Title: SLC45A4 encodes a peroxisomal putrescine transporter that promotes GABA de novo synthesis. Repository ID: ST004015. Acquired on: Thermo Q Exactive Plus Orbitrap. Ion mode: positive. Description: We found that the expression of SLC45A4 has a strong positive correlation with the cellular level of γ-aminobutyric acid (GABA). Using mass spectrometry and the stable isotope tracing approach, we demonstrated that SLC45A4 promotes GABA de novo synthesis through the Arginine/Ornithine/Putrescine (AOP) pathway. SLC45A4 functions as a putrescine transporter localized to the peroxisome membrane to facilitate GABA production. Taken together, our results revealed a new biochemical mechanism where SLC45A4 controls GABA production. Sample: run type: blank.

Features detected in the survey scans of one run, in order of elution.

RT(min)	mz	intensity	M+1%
8.05	367.237	2.7e4	-
8.05	141.091	2.1e4	-
8.11	241.906	2.2e4	-
8.11	208.024	2.1e4	-
8.14	146.092	2.3e4	-
8.14	341.941	2.1e4	-
8.15	85.042	2.1e4	-
8.15	182.138	2.1e4	-
8.17	324.237	2.1e4	-
8.18	197.960	3.5e4	-
8.18	279.969	3.3e4	-
8.18	173.078	2.1e4	-
8.19	286.248	3.8e4	-
8.19	229.235	2.6e4	-
8.19	202.143	2.2e4	-
8.19	200.034	4.1e4	-
8.21	335.180	5.0e4	-
8.21	445.382	3.8e4	-
8.21	193.002	3.2e4	-
8.21	274.273	2.4e4	-
8.21	402.210	2.8e4	-
8.21	91.054	2.2e4	-
8.24	118.068	2.1e4	-
8.25	186.185	2.3e4	-
8.25	95.061	2.2e4	-
8.30	102.034	2.8e4	-
8.31	197.008	3.0e4	-
8.31	109.101	2.3e4	-
8.31	198.148	2.3e4	-
8.31	91.054	2.2e4	-
8.32	125.025	2.1e4	-
8.33	146.092	2.6e4	-
8.33	91.054	2.4e4	-
8.34	373.175	3.7e4	-
8.34	117.114	3.2e4	-
8.34	304.284	2.4e4	-
8.35	344.227	3.4e4	-
8.35	101.079	2.9e4	-
8.35	162.008	2.6e4	-
8.38	187.107	2.3e4	-
8.38	209.138	2.1e4	-
8.43	133.076	2.2e4	-
8.43	324.237	2.1e4	-
8.43	95.061	2.1e4	-
8.44	85.042	2.2e4	-
8.45	183.101	2.2e4	-
8.47	117.066	2.8e4	-
8.47	326.998	2.5e4	-
8.47	240.144	2.5e4	-
8.47	302.243	2.8e4	-
8.47	296.242	2.3e4	-
8.49	210.133	2.8e4	-
8.49	248.169	2.1e4	-
8.51	174.112	2.4e4	-
8.51	169.126	2.1e4	-
8.52	259.960	2.6e4	-
8.52	183.101	2.2e4	-
8.54	218.984	2.6e4	-
8.54	101.108	2.1e4	-
8.54	397.991	2.9e4	-
8.56	126.022	2.5e4	-
8.56	244.133	2.2e4	-
8.56	158.972	2.4e4	-
8.56	187.107	2.1e4	-
8.57	298.986	3.7e4	-
8.58	316.001	2.1e4	-
8.58	286.201	2.1e4	-
8.60	91.054	2.3e4	-
8.61	123.084	2.5e4	-
8.61	315.963	2.3e4	-
8.61	76.076	2.3e4	-
8.61	159.970	2.2e4	-
8.62	257.959	3.3e4	-
8.62	226.072	2.6e4	-
8.62	301.983	2.5e4	-
8.62	73.077	2.2e4	-
8.62	91.053	2.1e4	-
8.62	88.051	2.2e4	-
8.63	298.994	5.0e4	-
8.63	398.975	2.6e4	-
8.63	165.091	2.1e4	-
8.63	310.201	2.1e4	-
8.63	168.052	2.6e4	-
8.65	133.076	2.1e4	-
8.65	354.941	2.7e4	-
8.65	596.903	2.3e4	-
8.67	239.926	2.3e4	-
8.67	101.108	2.1e4	-
8.67	396.881	2.9e4	-
8.67	254.159	2.2e4	-
8.68	119.126	2.4e4	-
8.68	210.148	2.2e4	-
8.69	358.011	3.8e4	-
8.69	227.069	3.6e4	-
8.69	180.109	3.3e4	-
8.69	237.978	3.9e4	-
8.69	238.179	2.2e4	-
8.70	438.967	2.1e4	-
8.71	413.969	2.4e4	-
8.72	214.953	4.5e4	-
